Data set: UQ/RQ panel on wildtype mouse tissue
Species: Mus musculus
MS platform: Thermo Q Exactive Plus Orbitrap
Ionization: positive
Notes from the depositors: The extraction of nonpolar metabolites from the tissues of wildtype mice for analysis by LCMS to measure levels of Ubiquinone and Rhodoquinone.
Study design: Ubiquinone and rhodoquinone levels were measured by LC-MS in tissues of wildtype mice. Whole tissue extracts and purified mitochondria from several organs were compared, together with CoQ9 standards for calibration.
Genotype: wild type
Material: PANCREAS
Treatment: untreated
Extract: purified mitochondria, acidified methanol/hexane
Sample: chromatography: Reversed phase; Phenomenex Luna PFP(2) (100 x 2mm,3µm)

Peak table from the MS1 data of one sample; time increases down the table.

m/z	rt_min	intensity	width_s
609.469	1.84	2.9e4	4
740.503	1.84	3.6e4	2
930.623	1.84	2.7e4	2
882.628	1.84	2.5e4	2
704.555	1.84	2.3e4	1
834.249	1.85	2.4e4	2
600.508	1.85	3.3e4	5
681.492	1.85	5.9e4	5
740.520	1.86	3.1e4	2
844.620	1.86	2.8e4	4
703.566	1.86	4.1e4	3
820.577	1.86	2.8e4	4
681.999	1.86	3.8e4	3
737.613	1.87	6.2e4	3
765.655	1.87	3.8e4	2
846.639	1.87	2.3e4	2
766.647	1.87	7.8e4	2
721.575	1.87	4.7e4	5
878.573	1.87	2.4e4	3
832.249	1.87	3.6e4	19
861.528	1.87	2.5e4	1
834.240	1.88	2.2e4	5
767.556	1.88	7.5e4	2
717.540	1.88	2.3e4	3
843.684	1.88	2.1e4	1
861.516	1.89	2.8e4	1
740.511	1.89	3.4e4	1
930.620	1.89	2.7e4	2
721.566	1.89	2.7e4	3
884.524	1.89	2.5e4	1
874.499	1.90	3.0e4	2
957.526	1.90	2.7e4	4
928.580	1.90	2.7e4	1
882.602	1.90	2.5e4	11
660.491	1.90	2.4e4	8
749.531	1.90	2.1e4	2
659.483	1.90	5.4e4	5
844.613	1.90	2.3e4	1
928.610	1.91	3.0e4	2
839.541	1.91	6.3e4	9
